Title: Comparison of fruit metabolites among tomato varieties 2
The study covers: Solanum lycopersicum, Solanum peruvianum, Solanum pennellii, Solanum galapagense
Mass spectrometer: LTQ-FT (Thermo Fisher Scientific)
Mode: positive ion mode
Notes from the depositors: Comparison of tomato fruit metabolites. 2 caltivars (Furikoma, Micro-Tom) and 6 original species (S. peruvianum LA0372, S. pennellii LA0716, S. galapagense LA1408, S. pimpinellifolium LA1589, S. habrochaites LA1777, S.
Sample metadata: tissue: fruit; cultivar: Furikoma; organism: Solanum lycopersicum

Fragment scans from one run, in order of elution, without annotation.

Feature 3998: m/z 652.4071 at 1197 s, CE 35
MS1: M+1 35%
333.247 14
365.193 11
412.288 13
557.359 60
573.724 35
574.341 450
592.488 318
605.313 144
608.057 13
634.183 999
635.104 22

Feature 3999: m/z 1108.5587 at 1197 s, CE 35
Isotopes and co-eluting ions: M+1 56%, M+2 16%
401.275 23
443.236 74
472.410 15
515.413 13
563.441 15
604.981 28
634.488 11
866.417 15
886.704 15
916.132 14
950.830 24
976.047 12
1030.554 22
1048.486 451
1050.416 12
1072.528 37
1078.553 10
1090.471 999

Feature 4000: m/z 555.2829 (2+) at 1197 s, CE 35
285.093 140
288.954 235
310.749 544
330.679 207
378.818 235
393.358 338
394.659 255
406.894 232
423.372 151
434.912 188
452.229 485
462.233 224
469.461 194
473.789 126
476.409 340
491.195 265
500.228 220
505.206 230
509.137 225
516.844 164
529.050 133
537.367 999
538.246 608
545.872 379
548.140 130
576.802 245
633.356 156
634.817 204
678.753 519
702.076 395
703.775 143
733.946 325
735.347 189
748.368 170
760.341 123
816.630 203

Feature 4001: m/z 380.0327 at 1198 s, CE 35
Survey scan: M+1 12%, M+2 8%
311.980 999

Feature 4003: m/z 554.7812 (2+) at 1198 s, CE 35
415.503 201
421.851 137
423.182 130
426.071 185
451.460 139
457.682 492
461.576 140
467.619 185
489.653 128
498.613 142
509.510 145
525.647 144
528.299 137
530.163 183
536.391 356
537.281 147
538.420 299
539.998 163
542.879 875
543.611 181
545.404 999
548.293 587
576.283 133
594.906 137
622.346 157
632.883 580
633.781 236
676.779 213
678.035 185
681.005 177
690.499 256
691.162 941
692.142 321
702.149 127
702.785 145
756.414 286

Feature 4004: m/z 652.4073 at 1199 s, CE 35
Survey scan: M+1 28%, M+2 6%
295.013 35
334.089 15
383.365 19
412.016 20
413.385 10
414.350 16
424.951 20
426.401 10
435.250 51
440.239 49
441.841 13
472.287 30
475.050 59
492.559 24
531.935 28
544.871 79
545.812 34
557.298 101
563.295 17
571.094 29
574.376 539
592.460 649
600.227 30
605.314 208
616.378 49
625.282 35
634.221 999
643.014 30

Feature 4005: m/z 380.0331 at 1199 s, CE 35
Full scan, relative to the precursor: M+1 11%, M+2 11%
311.954 999

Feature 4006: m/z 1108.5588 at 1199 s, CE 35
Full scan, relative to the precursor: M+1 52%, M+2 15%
443.309 16
472.772 27
483.733 61
544.248 19
641.545 29
752.341 22
754.033 11
846.571 17
938.196 25
940.636 10
978.916 11
1021.593 17
1030.639 16
1048.482 345
1050.125 204
1050.782 84
1061.643 45
1064.376 25
1090.514 999
1091.602 10

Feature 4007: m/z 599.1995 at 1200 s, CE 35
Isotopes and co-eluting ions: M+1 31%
431.172 29
449.181 14
454.318 11
461.017 143
479.093 68
485.034 37
508.917 14
514.939 42
527.171 70
545.146 110
563.124 883
581.003 999
587.057 13

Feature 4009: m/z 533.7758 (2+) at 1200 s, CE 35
209.211 157
237.094 152
286.274 137
348.272 206
371.139 228
372.039 323
386.998 575
398.121 183
404.299 146
412.257 441
418.409 240
420.671 245
442.241 440
459.944 400
462.623 574
466.627 999
474.877 661
480.394 433
483.039 413
489.364 982
490.250 303
498.398 876
499.631 470
503.409 214
515.275 176
515.927 332
516.541 479
517.167 140
525.150 635
525.766 906
568.365 192
592.095 219
667.010 278
801.302 345
903.284 267
995.141 451

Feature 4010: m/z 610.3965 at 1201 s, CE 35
195.195 31
236.135 12
365.261 11
366.284 21
369.309 14
397.216 83
398.327 177
435.134 24
436.124 13
437.130 23
448.268 78
449.198 182
450.289 13
575.269 13
578.268 58
592.374 999
593.218 13

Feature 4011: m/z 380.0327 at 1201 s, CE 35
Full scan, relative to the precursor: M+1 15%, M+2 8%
311.976 999

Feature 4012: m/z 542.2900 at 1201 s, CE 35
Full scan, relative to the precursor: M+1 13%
162.826 69
179.057 80
182.143 93
203.120 72
247.013 513
248.230 190
295.092 358
308.169 106
324.760 239
342.292 150
397.057 110
405.171 123
448.390 860
449.461 184
452.298 180
455.753 96
456.711 325
457.346 91
481.159 73
482.739 185
486.835 134
489.231 71
492.098 999
493.121 116
497.582 154
498.208 189
499.018 199
505.408 109
510.378 873
514.538 82
521.031 189
523.934 99
524.971 93
526.383 570
527.266 148
533.995 129

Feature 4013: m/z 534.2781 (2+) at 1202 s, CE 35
168.017 129
182.353 115
196.372 187
221.159 147
225.289 157
267.273 387
318.284 131
353.175 528
387.212 257
397.031 157
401.747 353
413.848 370
434.916 158
448.371 121
455.919 181
459.154 258
462.307 184
467.496 171
472.197 162
479.536 198
484.429 291
489.194 243
498.759 521
503.453 157
516.376 999
517.182 873
520.748 174
525.244 528
525.943 189
550.274 261
594.156 307
610.488 124
698.587 246
772.752 208
801.584 389
996.477 253

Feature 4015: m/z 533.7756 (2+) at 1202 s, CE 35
170.146 121
283.384 225
342.557 308
364.256 136
368.567 148
387.434 440
396.476 169
405.012 170
406.417 141
407.200 187
412.195 368
428.322 112
444.150 108
452.188 162
454.138 255
460.758 223
480.297 183
480.932 267
484.648 286
489.163 234
490.186 282
496.044 176
498.347 857
499.925 114
515.337 370
516.400 999
517.215 241
522.081 123
524.808 122
553.885 330
584.213 106
677.679 191
726.121 281
753.636 235
809.503 228
836.101 268

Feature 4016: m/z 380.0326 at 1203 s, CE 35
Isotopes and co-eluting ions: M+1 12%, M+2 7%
311.943 999

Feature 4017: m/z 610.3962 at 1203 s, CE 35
174.051 13
195.050 74
196.060 35
236.136 31
237.191 24
255.303 13
349.268 12
354.086 14
365.182 42
366.310 68
367.302 11
368.216 23
369.232 44
381.346 11
397.258 236
398.279 497
399.365 15
434.420 13
435.142 17
436.260 37
437.247 58
448.262 230
449.207 499
450.349 32
575.290 15
578.180 170
592.390 999
593.373 23

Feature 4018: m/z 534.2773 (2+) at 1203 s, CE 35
243.277 65
251.463 63
258.325 108
267.130 92
271.409 80
294.983 137
300.510 139
317.315 67
335.468 259
341.049 104
353.132 146
372.328 79
414.558 257
420.324 105
449.872 159
453.292 88
455.317 145
456.615 166
467.076 200
475.818 74
488.403 66
489.969 192
491.816 68
492.815 83
498.804 188
512.963 82
516.239 999
517.257 557
592.358 113
594.254 810
615.918 65
677.607 86
698.573 66
720.231 107
801.444 346
810.617 115

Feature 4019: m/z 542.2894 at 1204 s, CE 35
235.225 225
308.214 297
342.995 34
404.892 76
421.035 70
422.411 39
448.360 154
454.325 149
455.063 37
456.179 40
457.223 203
475.222 109
475.945 88
482.570 202
484.452 56
488.119 41
491.439 494
492.302 990
493.192 57
494.115 59
498.097 61
499.285 319
504.247 37
510.451 999
511.113 167
516.049 53
521.207 38
523.800 60
524.502 91
525.509 59
526.528 812
528.480 36
529.972 99
533.342 58
533.950 63
534.825 99

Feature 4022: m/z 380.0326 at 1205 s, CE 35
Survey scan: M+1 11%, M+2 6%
311.952 999

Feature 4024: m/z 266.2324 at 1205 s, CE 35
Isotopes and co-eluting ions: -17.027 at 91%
119.160 32
133.167 12
138.093 31
154.199 20
165.985 165
167.104 68
174.081 62
175.110 29
175.862 24
195.116 71
202.065 499
203.021 57
206.022 14
210.230 32
220.210 22
221.043 23
221.976 26
222.948 51
230.034 12
237.940 999
238.984 43
251.086 17
257.036 11
258.124 42

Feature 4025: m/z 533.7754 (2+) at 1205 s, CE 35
225.968 90
251.348 159
267.084 172
308.129 152
309.120 90
316.032 138
344.328 287
353.136 169
368.207 163
370.836 86
387.525 158
412.408 992
413.439 153
444.617 195
456.144 94
466.182 177
473.252 99
474.696 238
480.114 132
490.015 115
497.839 999
508.378 110
511.775 138
515.017 504
516.234 579
517.141 163
592.506 88
593.252 91
669.954 107
680.503 99
700.717 247
724.823 117
780.463 127
801.579 236
836.405 213
994.654 237

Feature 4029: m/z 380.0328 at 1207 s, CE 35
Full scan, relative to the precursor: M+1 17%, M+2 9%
311.955 999

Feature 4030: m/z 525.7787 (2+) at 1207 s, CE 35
155.085 286
176.281 75
223.393 166
242.047 126
269.451 101
275.248 220
295.259 361
315.066 240
317.259 282
327.625 81
337.508 224
360.362 356
363.455 635
371.110 75
375.168 447
392.193 120
405.019 350
415.352 336
420.299 248
422.450 224
433.461 139
439.046 177
445.445 383
450.871 430
461.454 243
463.684 159
467.205 126
472.075 999
480.420 372
482.432 127
493.212 139
507.217 856
508.210 331
576.425 478
744.742 109
803.455 206

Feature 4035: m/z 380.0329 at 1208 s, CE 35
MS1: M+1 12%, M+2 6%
311.976 999

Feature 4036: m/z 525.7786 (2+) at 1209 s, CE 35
179.340 403
217.387 280
240.534 410
251.082 70
252.739 350
259.046 255
277.114 212
281.002 274
344.408 359
349.421 142
351.153 291
360.187 198
363.374 405
364.245 192
387.415 215
409.086 251
426.863 999
428.280 112
435.106 513
461.481 440
473.288 241
477.419 105
479.076 340
481.571 206
482.462 326
484.182 676
489.199 126
490.112 69
507.891 302
516.357 983
704.546 177
724.225 842
836.490 172

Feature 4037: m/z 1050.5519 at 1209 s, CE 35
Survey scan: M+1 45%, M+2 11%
396.458 19
414.337 77
415.190 19
432.401 40
546.393 12
576.453 71
594.343 24
756.480 13
871.265 12
918.296 20
1032.490 999
1033.131 12

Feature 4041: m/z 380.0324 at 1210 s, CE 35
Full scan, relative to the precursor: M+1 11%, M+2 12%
311.963 999

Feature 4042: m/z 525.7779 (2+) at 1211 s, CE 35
182.019 520
241.284 666
242.315 358
245.019 548
252.119 167
258.271 233
277.277 518
278.407 629
287.405 144
291.148 186
299.237 238
313.494 485
328.170 209
331.290 221
344.329 554
376.253 533
393.233 430
396.251 245
409.282 661
427.134 356
450.755 356
466.755 490
471.148 181
488.932 306
492.842 325
507.455 999
508.137 322
510.246 193
517.820 169
610.873 160
688.279 151
724.339 185
739.420 160
767.060 224
790.120 221
904.543 378

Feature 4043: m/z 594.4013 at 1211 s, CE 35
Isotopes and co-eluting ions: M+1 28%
381.198 11
382.435 12
383.264 19
432.333 16
434.053 32
435.061 36
574.201 16
576.413 999
577.232 57
578.406 12

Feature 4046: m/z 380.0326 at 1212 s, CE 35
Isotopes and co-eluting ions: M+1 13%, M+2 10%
311.924 999

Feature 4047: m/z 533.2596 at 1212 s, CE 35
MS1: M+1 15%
191.132 575
208.926 632
269.091 248
281.143 78
284.948 63
293.201 59
298.828 146
307.681 63
320.236 116
321.757 664
339.248 233
352.940 70
363.003 94
367.116 251
370.857 771
394.985 74
413.678 289
431.058 59
453.128 286
454.727 275
462.298 44
466.482 999
467.290 248
470.221 93
473.123 123
480.347 203
489.281 312
492.145 239
497.533 605
498.507 582
512.297 138
514.020 211
515.267 839
516.262 477
524.332 113
525.028 177

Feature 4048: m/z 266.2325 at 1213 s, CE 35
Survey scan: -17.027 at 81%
111.128 11
119.055 14
159.063 13
165.952 117
167.082 69
173.999 77
175.062 48
195.095 73
202.054 458
203.019 37
225.017 22
238.051 999
239.065 54
248.236 41
249.223 45
251.045 35
256.775 20

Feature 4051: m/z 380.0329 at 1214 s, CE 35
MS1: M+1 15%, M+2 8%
311.992 999

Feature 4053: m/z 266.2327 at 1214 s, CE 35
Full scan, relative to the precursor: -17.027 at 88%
118.951 24
138.075 12
166.143 84
167.082 57
173.943 65
174.983 24
195.131 25
202.049 403
203.109 31
207.087 19
225.092 32
238.014 999
239.076 45
249.180 125
252.037 10

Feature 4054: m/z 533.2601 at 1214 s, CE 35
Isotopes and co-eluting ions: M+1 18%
189.114 54
209.061 101
237.235 103
243.270 45
314.227 77
367.143 60
368.406 68
370.976 179
373.448 49
386.419 55
391.332 58
394.292 95
403.018 77
413.419 58
414.360 81
421.112 95
436.927 82
439.330 206
452.187 49
455.477 121
459.788 278
466.438 999
478.711 51
481.250 120
483.878 106
486.828 81
489.000 240
492.389 43
498.007 189
505.565 141
509.148 82
510.462 160
515.368 416
516.243 142
517.232 60
521.434 130

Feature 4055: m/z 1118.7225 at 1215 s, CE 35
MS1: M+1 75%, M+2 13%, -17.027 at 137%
957.792 586
1087.009 999

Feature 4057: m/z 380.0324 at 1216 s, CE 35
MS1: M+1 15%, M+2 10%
311.917 999

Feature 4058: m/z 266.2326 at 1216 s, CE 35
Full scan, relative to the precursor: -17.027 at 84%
119.156 32
137.937 37
145.105 14
166.138 102
167.127 52
174.127 39
175.067 11
195.061 91
202.106 447
203.058 39
206.220 17
220.270 37
235.080 15
237.955 999
239.059 54
248.020 33
249.111 47
250.271 10
251.081 20
252.111 12

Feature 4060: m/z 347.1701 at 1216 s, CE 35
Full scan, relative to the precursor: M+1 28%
105.137 75
121.109 83
149.118 20
173.111 26
191.030 22
215.056 56
216.040 365
217.157 89
230.813 28
233.136 30
235.005 26
240.022 43
244.978 26
247.141 122
250.170 93
253.267 102
263.232 28
270.978 68
272.767 113
277.205 72
278.131 62
279.124 312
287.100 39
288.030 146
289.030 58
293.253 45
294.281 139
303.191 247
305.198 89
306.358 386
310.885 478
319.185 178
329.122 999
329.765 73
337.952 134
338.670 125
